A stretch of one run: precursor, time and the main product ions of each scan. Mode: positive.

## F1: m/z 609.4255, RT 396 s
149.139 : 72, 171.039 : 72, 182.915 : 75, 226.956 : 100, 249.969 : 77, 301.087 : 72, 309.244 : 65, 331.228 : 68, 341.052 : 69, 341.258 : 74, 440.696 : 74, 485.733 : 82, 591.099 : 94, 607.379 : 65

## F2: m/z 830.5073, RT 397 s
226.954 : 48, 452.211 : 47, 470.235 : 48, 646.342 : 63, 647.351 : 36, 708.408 : 37, 709.394 : 34, 713.377 : 100, 714.403 : 55, 724.937 : 38, 730.422 : 37, 730.809 : 34, 731.402 : 66, 734.445 : 34

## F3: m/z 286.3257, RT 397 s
97.104 : 41, 117.910 : 48, 122.060 : 35, 170.990 : 38, 184.047 : 43, 184.179 : 38, 191.027 : 39, 203.112 : 39, 235.124 : 53, 244.155 : 40, 265.936 : 43, 268.264 : 37, 284.294 : 100, 284.336 : 39

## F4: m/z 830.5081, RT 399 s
174.936 : 31, 353.145 : 45, 452.212 : 78, 453.219 : 30, 646.344 : 84, 647.347 : 50, 684.413 : 32, 685.388 : 30, 708.353 : 39, 713.390 : 84, 714.388 : 50, 731.398 : 100, 732.400 : 38, 827.517 : 29

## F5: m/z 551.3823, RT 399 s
155.075 : 86, 209.131 : 84, 249.918 : 86, 250.095 : 84, 278.897 : 80, 308.230 : 73, 308.957 : 76, 353.892 : 100, 434.870 : 96, 458.550 : 86, 465.244 : 76, 477.024 : 82, 494.831 : 73, 498.547 : 98

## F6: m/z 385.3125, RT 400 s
129.028 : 65, 149.095 : 82, 183.138 : 73, 234.834 : 73, 237.166 : 65, 265.838 : 71, 268.199 : 98, 270.317 : 78, 271.319 : 75, 329.127 : 71, 332.213 : 71, 365.727 : 69, 378.353 : 71, 383.222 : 100

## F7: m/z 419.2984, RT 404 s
135.055 : 67, 167.073 : 76, 190.096 : 83, 193.082 : 76, 207.099 : 71, 282.909 : 78, 285.929 : 76, 293.154 : 88, 297.246 : 76, 342.840 : 78, 350.907 : 76, 381.266 : 100, 388.158 : 76, 404.221 : 72

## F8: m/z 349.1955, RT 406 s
124.963 : 53, 151.026 : 56, 170.023 : 53, 171.172 : 53, 208.111 : 65, 238.944 : 51, 254.101 : 51, 270.341 : 72, 275.105 : 53, 290.889 : 55, 313.355 : 52, 331.196 : 62, 347.250 : 79, 347.287 : 100

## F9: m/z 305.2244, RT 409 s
148.007 : 66, 175.148 : 60, 195.133 : 100, 208.194 : 66, 236.909 : 72, 247.133 : 57, 259.169 : 77, 261.142 : 59, 266.923 : 63, 281.942 : 62, 284.148 : 63, 289.175 : 59, 303.189 : 59, 303.238 : 82

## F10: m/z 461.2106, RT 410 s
220.111 : 4, 229.131 : 4, 242.972 : 4, 271.815 : 4, 282.909 : 4, 319.308 : 4, 347.995 : 4, 356.119 : 100, 357.122 : 29, 358.119 : 18, 359.122 : 4, 395.135 : 6, 398.172 : 6, 424.237 : 5

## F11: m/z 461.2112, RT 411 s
220.028 : 3, 254.106 : 3, 339.135 : 9, 342.919 : 3, 356.118 : 100, 357.121 : 24, 358.121 : 14, 413.178 : 3, 428.209 : 5, 429.208 : 5, 433.201 : 3, 452.769 : 3

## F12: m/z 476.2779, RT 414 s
148.074 : 16, 236.003 : 17, 278.208 : 17, 280.897 : 15, 288.005 : 14, 308.814 : 15, 355.104 : 18, 392.040 : 21, 395.068 : 16, 440.299 : 14, 444.192 : 48, 456.175 : 15, 473.340 : 20, 474.415 : 100

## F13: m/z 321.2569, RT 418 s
155.011 : 13, 167.068 : 13, 177.129 : 13, 193.087 : 100, 194.087 : 13, 221.116 : 23, 229.224 : 14, 245.136 : 20, 278.233 : 13, 281.254 : 16, 283.354 : 16, 286.107 : 14, 306.260 : 12, 319.230 : 40

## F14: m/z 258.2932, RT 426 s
145.047 : 61, 154.133 : 59, 179.052 : 67, 185.085 : 54, 186.933 : 56, 187.126 : 65, 190.981 : 100, 197.027 : 52, 198.954 : 50, 199.103 : 50, 212.105 : 57, 216.070 : 65, 218.146 : 54, 241.145 : 49

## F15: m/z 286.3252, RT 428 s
146.116 : 17, 156.033 : 20, 159.980 : 19, 163.999 : 21, 174.980 : 17, 186.924 : 19, 189.129 : 19, 195.019 : 20, 251.140 : 24, 255.138 : 17, 258.119 : 24, 277.884 : 21, 284.296 : 54, 284.330 : 100

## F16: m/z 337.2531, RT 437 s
110.034 : 15, 123.042 : 17, 142.027 : 14, 149.095 : 100, 153.053 : 18, 193.120 : 17, 194.130 : 83, 209.115 : 34, 223.135 : 17, 235.132 : 74, 236.136 : 18, 263.166 : 16, 319.226 : 28, 320.227 : 17

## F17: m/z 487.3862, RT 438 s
132.042 : 56, 170.106 : 71, 225.083 : 55, 245.141 : 52, 260.168 : 55, 288.163 : 62, 365.143 : 68, 379.286 : 49, 416.197 : 52, 419.180 : 100, 451.305 : 49, 464.217 : 65, 473.233 : 52, 478.746 : 56

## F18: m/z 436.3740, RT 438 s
137.100 : 32, 140.070 : 34, 149.091 : 50, 205.107 : 33, 223.138 : 39, 223.983 : 43, 229.119 : 34, 293.102 : 37, 337.234 : 100, 393.353 : 37, 406.179 : 36, 412.871 : 36, 433.317 : 33, 434.320 : 33

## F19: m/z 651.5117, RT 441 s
194.134 : 8, 209.114 : 9, 235.131 : 56, 268.055 : 8, 321.262 : 8, 337.199 : 8, 337.235 : 100, 338.239 : 15, 343.183 : 8, 393.338 : 8, 430.757 : 8, 453.201 : 8, 460.217 : 9, 521.253 : 8

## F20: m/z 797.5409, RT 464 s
315.108 : 18, 329.117 : 13, 357.153 : 28, 448.300 : 13, 511.289 : 22, 512.287 : 31, 527.252 : 15, 581.289 : 13, 583.307 : 100, 584.312 : 51, 625.349 : 15, 667.367 : 12, 721.398 : 14, 781.490 : 13

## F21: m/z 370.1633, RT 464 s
130.065 : 11, 179.084 : 11, 220.932 : 12, 267.112 : 12, 270.088 : 11, 272.244 : 15, 308.107 : 22, 310.124 : 72, 311.130 : 25, 338.117 : 100, 339.129 : 23, 339.172 : 13, 353.300 : 13, 356.130 : 15

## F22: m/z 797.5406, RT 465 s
315.104 : 19, 357.153 : 47, 358.160 : 14, 447.306 : 19, 493.320 : 14, 511.287 : 39, 583.306 : 100, 584.315 : 26, 585.312 : 23, 597.321 : 15, 655.357 : 14, 779.487 : 20, 780.494 : 14, 795.482 : 15

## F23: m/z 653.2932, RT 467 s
327.670 : 26, 418.306 : 22, 493.225 : 48, 494.230 : 27, 503.201 : 32, 505.206 : 36, 521.225 : 27, 525.253 : 27, 537.216 : 23, 552.239 : 100, 553.235 : 50, 565.210 : 22, 567.328 : 22, 625.259 : 24

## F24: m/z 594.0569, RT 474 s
192.076 : 40, 263.133 : 43, 309.240 : 43, 345.160 : 52, 358.352 : 40, 435.313 : 61, 455.447 : 44, 513.984 : 73, 514.494 : 58, 534.995 : 62, 535.623 : 48, 579.356 : 100, 580.355 : 91, 591.373 : 44

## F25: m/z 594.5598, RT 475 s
217.203 : 41, 294.941 : 39, 435.312 : 41, 454.947 : 67, 476.447 : 68, 484.472 : 67, 505.473 : 75, 514.991 : 36, 534.996 : 100, 536.001 : 39, 543.504 : 98, 564.517 : 39, 565.017 : 48, 579.352 : 45

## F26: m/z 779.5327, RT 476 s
85.030 : 45, 135.006 : 33, 175.114 : 36, 226.958 : 50, 229.170 : 44, 323.223 : 36, 478.576 : 35, 509.274 : 100, 511.288 : 82, 617.430 : 38, 638.435 : 33, 679.942 : 33, 701.133 : 34, 777.482 : 36

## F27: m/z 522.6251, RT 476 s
161.137 : 86, 205.158 : 93, 270.314 : 63, 300.924 : 100, 302.995 : 95, 334.254 : 82, 346.293 : 67, 360.887 : 96, 364.210 : 93, 419.291 : 86, 461.977 : 89, 485.136 : 75, 506.785 : 70, 516.308 : 84

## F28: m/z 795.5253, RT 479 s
315.106 : 13, 357.153 : 29, 369.155 : 11, 429.175 : 18, 472.224 : 11, 483.223 : 15, 509.267 : 19, 581.295 : 100, 582.296 : 40, 623.343 : 14, 653.353 : 23, 667.364 : 34, 668.369 : 16, 793.969 : 11

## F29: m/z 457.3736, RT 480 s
105.068 : 81, 127.076 : 74, 159.019 : 91, 165.019 : 74, 168.057 : 100, 187.101 : 87, 222.107 : 93, 295.207 : 81, 335.161 : 76, 342.905 : 74, 400.082 : 87, 440.703 : 87, 451.279 : 85, 455.227 : 74

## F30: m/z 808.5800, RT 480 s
351.171 : 22, 357.155 : 45, 379.164 : 20, 397.150 : 49, 429.174 : 31, 443.188 : 39, 469.169 : 99, 527.291 : 28, 529.228 : 60, 541.225 : 20, 599.305 : 52, 625.363 : 53, 665.346 : 29, 683.367 : 100

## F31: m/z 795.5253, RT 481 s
255.119 : 14, 357.154 : 15, 445.294 : 13, 469.206 : 16, 471.217 : 18, 509.272 : 21, 511.285 : 16, 539.235 : 12, 581.292 : 100, 582.295 : 18, 583.301 : 21, 595.303 : 13, 667.363 : 40, 777.464 : 12

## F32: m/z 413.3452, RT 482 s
111.082 : 37, 151.011 : 64, 183.039 : 52, 201.045 : 51, 243.072 : 46, 253.106 : 39, 260.133 : 40, 273.103 : 100, 279.096 : 98, 293.059 : 50, 307.163 : 38, 326.169 : 45, 335.160 : 56, 343.183 : 75

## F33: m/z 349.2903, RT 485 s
94.067 : 71, 143.128 : 69, 151.094 : 78, 229.173 : 63, 249.145 : 91, 257.096 : 63, 267.166 : 65, 273.187 : 63, 279.897 : 68, 331.321 : 71, 333.281 : 62, 347.096 : 69, 347.156 : 81, 347.256 : 100

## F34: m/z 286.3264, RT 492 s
111.123 : 25, 144.099 : 25, 172.141 : 25, 181.084 : 25, 191.184 : 23, 204.908 : 23, 220.938 : 57, 225.220 : 30, 241.166 : 32, 244.229 : 22, 261.252 : 29, 268.136 : 25, 268.295 : 25, 284.297 : 100

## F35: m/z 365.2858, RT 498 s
148.091 : 6, 149.097 : 9, 158.962 : 6, 193.120 : 10, 220.143 : 7, 222.161 : 19, 234.163 : 6, 235.162 : 5, 251.163 : 5, 262.154 : 5, 263.163 : 100, 264.166 : 25, 347.257 : 10, 363.165 : 6

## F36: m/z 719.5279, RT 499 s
125.101 : 52, 142.938 : 63, 198.953 : 64, 211.230 : 60, 226.952 : 100, 287.235 : 51, 377.218 : 62, 552.324 : 65, 585.389 : 55, 609.441 : 55, 635.783 : 55, 660.712 : 59, 716.621 : 59, 717.326 : 69

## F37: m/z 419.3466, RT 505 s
173.132 : 75, 185.130 : 88, 213.059 : 92, 226.949 : 79, 282.912 : 100, 288.785 : 75, 293.184 : 87, 300.906 : 71, 303.140 : 83, 307.193 : 90, 339.191 : 98, 372.969 : 81, 399.358 : 77, 407.282 : 92

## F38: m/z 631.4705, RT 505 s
98.069 : 59, 123.139 : 57, 158.965 : 100, 269.788 : 63, 305.139 : 62, 305.170 : 59, 345.157 : 56, 387.824 : 51, 419.316 : 51, 498.844 : 52, 589.015 : 58, 597.214 : 55, 628.889 : 56, 629.401 : 54

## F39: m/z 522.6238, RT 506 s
191.107 : 83, 201.010 : 100, 252.889 : 91, 270.336 : 86, 279.239 : 64, 316.080 : 72, 327.001 : 83, 337.120 : 73, 383.257 : 94, 435.037 : 64, 441.301 : 61, 477.310 : 64, 479.831 : 72, 499.965 : 77

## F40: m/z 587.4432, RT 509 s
190.920 : 82, 197.933 : 88, 226.960 : 78, 243.937 : 77, 288.934 : 78, 347.078 : 83, 421.315 : 70, 437.289 : 73, 476.320 : 80, 555.777 : 70, 580.858 : 78, 584.382 : 88, 584.439 : 92, 584.887 : 100

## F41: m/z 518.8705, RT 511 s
270.319 : 67, 321.148 : 95, 328.084 : 73, 421.098 : 67, 424.904 : 65, 451.153 : 78, 475.156 : 65, 479.346 : 82, 515.371 : 100, 516.327 : 63, 516.360 : 65, 516.393 : 72, 517.223 : 67, 517.343 : 85

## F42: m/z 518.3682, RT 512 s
144.075 : 33, 187.133 : 31, 207.046 : 37, 239.097 : 29, 243.098 : 30, 289.851 : 29, 290.922 : 29, 334.887 : 28, 339.051 : 30, 380.460 : 29, 450.831 : 26, 483.397 : 27, 515.356 : 100, 516.396 : 59

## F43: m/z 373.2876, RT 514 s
209.142 : 47, 235.135 : 37, 236.211 : 39, 313.216 : 40, 315.156 : 39, 371.161 : 56, 371.268 : 100

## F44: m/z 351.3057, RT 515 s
123.121 : 65, 131.084 : 54, 158.961 : 57, 223.003 : 57, 237.199 : 57, 258.015 : 72, 289.282 : 71, 304.235 : 62, 309.150 : 70, 326.881 : 66, 333.278 : 85, 341.172 : 72, 348.264 : 70, 349.191 : 100

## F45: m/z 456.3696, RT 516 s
138.986 : 100, 174.028 : 73, 184.892 : 89, 209.075 : 79, 229.262 : 74, 325.224 : 84, 351.266 : 81, 358.001 : 89, 368.318 : 82, 395.256 : 74, 398.673 : 77, 408.651 : 89, 414.263 : 79, 434.957 : 87

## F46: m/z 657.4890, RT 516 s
133.103 : 86, 196.934 : 68, 263.122 : 88, 360.123 : 97, 373.276 : 100, 400.280 : 80, 404.867 : 73, 436.897 : 78, 474.366 : 80, 524.841 : 69, 569.746 : 71, 612.179 : 93, 632.840 : 73, 653.595 : 78

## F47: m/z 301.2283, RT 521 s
128.119 : 50, 152.152 : 42, 188.131 : 47, 207.144 : 51, 221.121 : 34, 233.239 : 42, 235.059 : 34, 240.243 : 53, 257.253 : 76, 258.253 : 100, 259.265 : 42, 283.199 : 34, 299.172 : 35, 299.217 : 41

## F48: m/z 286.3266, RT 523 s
93.014 : 21, 98.104 : 25, 174.967 : 24, 242.242 : 25, 249.188 : 25, 261.119 : 22, 264.111 : 23, 265.905 : 27, 266.298 : 21, 268.301 : 46, 269.268 : 20, 269.307 : 23, 284.171 : 21, 284.299 : 100

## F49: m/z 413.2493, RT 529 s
191.145 : 61, 221.147 : 69, 226.257 : 55, 230.929 : 54, 338.732 : 70, 341.422 : 52, 348.265 : 68, 354.175 : 57, 371.165 : 100, 371.203 : 56, 393.001 : 58, 393.112 : 73, 398.269 : 57, 411.311 : 83

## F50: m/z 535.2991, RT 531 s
157.121 : 42, 185.111 : 42, 207.089 : 42, 261.145 : 43, 267.068 : 45, 270.196 : 39, 318.223 : 40, 334.039 : 41, 433.195 : 68, 435.255 : 68, 436.261 : 41, 447.225 : 68, 448.219 : 39, 507.284 : 100

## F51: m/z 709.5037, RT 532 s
252.889 : 81, 313.276 : 79, 351.155 : 79, 352.286 : 89, 371.168 : 87, 428.878 : 89, 436.901 : 76, 444.407 : 92, 455.184 : 100, 472.362 : 74, 519.331 : 76, 554.865 : 83, 562.734 : 79, 574.792 : 76

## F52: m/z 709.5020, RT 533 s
208.951 : 56, 211.071 : 51, 226.953 : 61, 229.060 : 56, 349.289 : 51, 371.168 : 62, 375.227 : 61, 403.490 : 54, 622.009 : 51, 668.440 : 52, 705.512 : 52, 706.285 : 63, 706.501 : 100, 706.605 : 56

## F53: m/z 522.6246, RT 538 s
181.048 : 64, 184.897 : 62, 191.034 : 64, 239.174 : 57, 270.318 : 100, 276.912 : 58, 283.265 : 57, 305.910 : 58, 320.858 : 68, 371.210 : 57, 411.132 : 64, 417.788 : 65, 445.817 : 60, 453.013 : 56

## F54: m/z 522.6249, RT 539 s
107.969 : 91, 123.119 : 81, 168.043 : 100, 183.064 : 76, 198.922 : 80, 243.128 : 78, 270.320 : 87, 272.046 : 91, 272.864 : 85, 327.222 : 91, 337.838 : 93, 351.226 : 74, 403.035 : 74, 453.970 : 83

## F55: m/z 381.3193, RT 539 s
109.102 : 100, 151.113 : 34, 155.104 : 32, 176.047 : 54, 240.245 : 32, 313.216 : 52, 331.215 : 37, 338.334 : 37, 338.735 : 35, 347.718 : 31, 363.184 : 31, 379.261 : 32, 379.408 : 29

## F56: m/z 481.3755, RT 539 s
125.105 : 70, 153.093 : 83, 203.176 : 76, 226.953 : 66, 283.088 : 85, 287.207 : 78, 317.236 : 93, 401.825 : 100, 402.208 : 97, 409.214 : 81, 425.341 : 70, 426.783 : 75, 479.284 : 68, 479.331 : 66

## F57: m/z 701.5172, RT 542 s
112.085 : 22, 198.078 : 20, 214.074 : 23, 226.951 : 51, 312.294 : 25, 362.938 : 29, 389.098 : 20, 430.914 : 100, 499.901 : 23, 512.791 : 20, 539.275 : 20, 566.888 : 35, 569.101 : 21, 661.468 : 20

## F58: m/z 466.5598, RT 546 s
130.997 : 98, 181.088 : 70, 183.051 : 74, 251.120 : 83, 301.206 : 77, 327.104 : 74, 335.225 : 74, 336.169 : 89, 357.139 : 74, 386.131 : 72, 409.077 : 75, 411.241 : 77, 446.283 : 100, 458.330 : 79

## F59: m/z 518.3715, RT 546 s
133.073 : 60, 140.074 : 52, 143.057 : 60, 226.954 : 56, 234.928 : 69, 270.316 : 61, 300.064 : 55, 305.173 : 70, 381.298 : 56, 405.856 : 71, 482.300 : 75, 514.296 : 65, 515.355 : 100, 515.858 : 66

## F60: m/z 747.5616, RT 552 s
137.097 : 41, 158.964 : 42, 226.952 : 100, 288.930 : 71, 328.246 : 48, 362.923 : 58, 385.231 : 87, 397.256 : 44, 451.196 : 41, 497.302 : 38, 544.760 : 38, 564.496 : 39, 710.401 : 39, 745.516 : 43

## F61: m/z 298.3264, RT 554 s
116.110 : 6, 189.772 : 6, 197.896 : 6, 202.873 : 6, 204.901 : 6, 232.934 : 7, 240.267 : 6, 254.302 : 6, 256.098 : 6, 256.264 : 100, 257.271 : 36, 258.276 : 5, 278.869 : 5, 296.302 : 5

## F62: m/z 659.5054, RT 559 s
67.886 : 70, 197.127 : 67, 226.956 : 88, 277.220 : 70, 376.125 : 78, 377.280 : 73, 385.174 : 70, 418.198 : 68, 476.782 : 75, 540.462 : 75, 545.154 : 88, 655.503 : 70, 657.374 : 100, 657.448 : 97

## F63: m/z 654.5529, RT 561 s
177.166 : 80, 195.124 : 79, 243.929 : 89, 263.122 : 91, 311.295 : 93, 312.299 : 84, 331.187 : 88, 386.863 : 84, 446.893 : 88, 564.709 : 93, 642.452 : 82, 651.485 : 80, 652.446 : 100, 652.598 : 82

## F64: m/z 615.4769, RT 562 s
158.984 : 50, 179.009 : 33, 226.953 : 47, 248.190 : 33, 249.116 : 36, 331.182 : 58, 348.956 : 34, 409.327 : 41, 522.360 : 39, 558.358 : 36, 612.568 : 33, 613.328 : 41, 613.379 : 34, 613.431 : 100

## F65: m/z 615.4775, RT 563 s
142.937 : 36, 151.052 : 33, 179.120 : 35, 255.233 : 33, 278.208 : 33, 387.292 : 36, 420.346 : 33, 545.285 : 33, 556.502 : 43, 584.334 : 37, 607.526 : 36, 612.413 : 59, 613.343 : 60, 613.432 : 100

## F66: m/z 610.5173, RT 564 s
250.034 : 29, 253.101 : 26, 278.208 : 22, 283.256 : 22, 308.904 : 30, 311.294 : 100, 353.348 : 24, 371.153 : 24, 404.963 : 24, 497.719 : 26, 544.323 : 25, 561.479 : 22, 593.459 : 26, 607.899 : 28

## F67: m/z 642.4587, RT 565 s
142.945 : 47, 224.929 : 49, 226.955 : 58, 240.011 : 48, 242.927 : 65, 243.938 : 54, 283.271 : 62, 335.225 : 48, 337.283 : 49, 639.415 : 81, 639.945 : 93, 640.418 : 53, 640.460 : 99, 640.952 : 100

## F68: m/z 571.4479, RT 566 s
144.936 : 71, 151.111 : 57, 185.138 : 83, 283.289 : 100, 372.199 : 72, 382.029 : 58, 410.495 : 63, 467.194 : 85, 522.312 : 97, 557.450 : 64, 567.793 : 63, 569.312 : 100, 569.494 : 71, 569.593 : 60

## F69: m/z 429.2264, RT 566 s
116.054 : 15, 133.103 : 11, 149.815 : 9, 156.142 : 10, 158.961 : 22, 172.115 : 26, 218.104 : 100, 218.148 : 10, 219.108 : 23, 226.954 : 26, 227.958 : 11, 311.296 : 20, 328.187 : 10, 427.305 : 17

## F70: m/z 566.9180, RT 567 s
156.139 : 30, 163.153 : 28, 179.032 : 30, 210.014 : 27, 226.953 : 100, 240.045 : 26, 362.926 : 68, 430.913 : 53, 441.169 : 27, 469.140 : 27, 500.331 : 27, 522.318 : 47, 523.342 : 32, 565.356 : 28

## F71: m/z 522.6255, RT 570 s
111.120 : 52, 197.080 : 63, 268.301 : 61, 270.318 : 100, 272.197 : 56, 277.034 : 51, 318.904 : 55, 367.108 : 64, 393.158 : 55, 417.068 : 57, 503.314 : 89, 506.528 : 89, 520.043 : 58, 520.778 : 67

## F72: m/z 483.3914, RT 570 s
161.134 : 22, 205.044 : 23, 213.102 : 18, 282.071 : 21, 301.174 : 26, 441.132 : 19, 449.855 : 30, 464.523 : 23, 480.382 : 33, 480.561 : 100, 481.269 : 19, 481.381 : 40, 481.553 : 33, 481.797 : 25

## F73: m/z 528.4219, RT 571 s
109.099 : 64, 184.886 : 67, 219.110 : 71, 226.825 : 66, 255.210 : 67, 270.899 : 81, 304.273 : 84, 390.185 : 67, 393.308 : 83, 401.259 : 62, 433.360 : 62, 503.322 : 96, 525.386 : 69, 525.858 : 100

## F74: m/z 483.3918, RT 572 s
168.069 : 14, 241.054 : 15, 262.922 : 16, 270.316 : 16, 347.169 : 15, 359.217 : 15, 365.352 : 20, 443.287 : 16, 480.299 : 15, 480.512 : 20, 480.551 : 100, 481.272 : 37, 481.457 : 17, 481.552 : 55

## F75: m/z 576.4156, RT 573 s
121.100 : 52, 158.966 : 61, 212.211 : 50, 276.148 : 52, 285.254 : 50, 298.178 : 47, 390.673 : 55, 515.813 : 65, 530.325 : 52, 546.623 : 50, 573.435 : 63, 573.891 : 52, 574.406 : 100, 574.454 : 68

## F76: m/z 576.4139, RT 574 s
144.082 : 66, 216.927 : 59, 219.891 : 58, 240.024 : 57, 288.920 : 61, 345.156 : 73, 483.222 : 53, 507.144 : 59, 540.381 : 65, 565.385 : 55, 573.400 : 68, 573.490 : 55, 573.915 : 76, 574.415 : 100

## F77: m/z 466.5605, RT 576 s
135.054 : 100, 156.148 : 91, 161.157 : 96, 193.094 : 90, 198.042 : 63, 270.336 : 81, 271.318 : 72, 289.986 : 65, 348.398 : 73, 349.268 : 63, 357.274 : 75, 362.930 : 66, 411.254 : 79, 463.761 : 85

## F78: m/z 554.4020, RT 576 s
142.940 : 32, 159.974 : 36, 270.277 : 39, 357.150 : 37, 357.210 : 35, 507.658 : 33, 534.140 : 33, 543.377 : 70, 543.892 : 39, 551.412 : 41, 551.621 : 47, 551.895 : 67, 552.404 : 100, 552.640 : 33

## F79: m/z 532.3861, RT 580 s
173.163 : 83, 223.094 : 64, 319.917 : 74, 328.191 : 77, 369.241 : 64, 395.223 : 66, 407.324 : 64, 430.911 : 66, 465.372 : 67, 521.867 : 69, 521.908 : 84, 529.395 : 100, 529.548 : 67, 530.378 : 67

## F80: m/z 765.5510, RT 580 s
181.160 : 17, 220.933 : 16, 226.953 : 42, 370.079 : 15, 430.901 : 16, 453.342 : 16, 491.112 : 15, 492.886 : 14, 495.291 : 100, 512.291 : 30, 522.597 : 18, 681.511 : 16, 736.406 : 19, 763.495 : 33

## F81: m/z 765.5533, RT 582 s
226.955 : 82, 311.261 : 50, 315.184 : 32, 362.945 : 37, 485.410 : 32, 495.293 : 78, 496.289 : 68, 497.292 : 34, 511.291 : 88, 522.600 : 49, 523.601 : 31, 626.887 : 40, 747.128 : 35, 763.496 : 100

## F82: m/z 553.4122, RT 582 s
121.032 : 55, 125.027 : 56, 187.114 : 60, 235.144 : 49, 265.259 : 47, 417.242 : 56, 441.031 : 48, 470.218 : 47, 517.853 : 52, 543.376 : 86, 544.378 : 62, 550.635 : 98, 551.228 : 51, 551.364 : 100

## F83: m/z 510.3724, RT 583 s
169.113 : 13, 230.935 : 10, 288.926 : 11, 313.294 : 10, 325.171 : 10, 329.263 : 11, 364.243 : 12, 375.200 : 13, 421.256 : 11, 507.842 : 12, 508.334 : 11, 508.378 : 17, 508.549 : 63, 508.581 : 100

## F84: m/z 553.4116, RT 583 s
159.014 : 53, 226.950 : 59, 286.847 : 62, 341.359 : 65, 371.107 : 54, 393.237 : 56, 483.361 : 62, 543.887 : 64, 545.396 : 68, 549.106 : 58, 549.684 : 56, 550.628 : 97, 551.043 : 69, 551.333 : 100

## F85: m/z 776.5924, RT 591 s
306.909 : 7, 311.258 : 14, 397.149 : 8, 495.290 : 16, 509.271 : 7, 511.255 : 9, 523.594 : 7, 524.634 : 8, 565.369 : 7, 567.308 : 19, 568.312 : 10, 639.381 : 8, 651.371 : 100, 774.866 : 8

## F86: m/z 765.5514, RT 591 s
184.072 : 13, 220.942 : 13, 237.244 : 14, 272.174 : 13, 292.205 : 13, 362.931 : 17, 460.931 : 13, 495.292 : 40, 496.300 : 16, 511.289 : 30, 522.600 : 18, 560.799 : 13, 565.275 : 15, 763.497 : 100

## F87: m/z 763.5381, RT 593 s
127.077 : 31, 144.100 : 33, 226.951 : 98, 311.254 : 44, 336.672 : 39, 488.879 : 48, 495.292 : 100, 496.297 : 40, 509.265 : 54, 511.289 : 38, 647.492 : 33, 717.418 : 31, 748.580 : 46, 761.534 : 46

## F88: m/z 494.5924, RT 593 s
105.071 : 36, 158.966 : 35, 226.952 : 100, 242.288 : 44, 270.286 : 35, 292.964 : 62, 294.951 : 36, 386.944 : 41, 389.382 : 42, 453.189 : 39, 453.812 : 37, 454.338 : 40, 460.367 : 41, 492.551 : 52

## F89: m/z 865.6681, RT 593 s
320.865 : 65, 325.141 : 66, 362.933 : 62, 430.914 : 89, 488.131 : 63, 571.175 : 100, 583.259 : 86, 651.656 : 62, 655.354 : 72, 660.807 : 89, 682.342 : 66, 712.343 : 71, 767.366 : 72, 803.490 : 68

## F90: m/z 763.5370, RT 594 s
181.158 : 26, 236.152 : 33, 291.186 : 31, 292.907 : 28, 312.273 : 28, 374.991 : 26, 424.906 : 26, 495.294 : 100, 496.301 : 47, 511.284 : 31, 522.603 : 42, 560.870 : 52, 586.272 : 33, 761.548 : 40

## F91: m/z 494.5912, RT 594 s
163.117 : 65, 186.043 : 84, 211.105 : 69, 226.955 : 100, 270.282 : 60, 271.315 : 63, 271.898 : 79, 284.294 : 66, 310.317 : 79, 335.032 : 68, 453.483 : 65, 453.788 : 94, 492.330 : 62, 492.540 : 60

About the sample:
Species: Cyanobacteria
Instrument: maXis
Preparation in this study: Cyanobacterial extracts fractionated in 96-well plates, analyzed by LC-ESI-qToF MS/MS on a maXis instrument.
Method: LC-ESI-qToF MS/MS, maXis
Study: Cyanobacteria
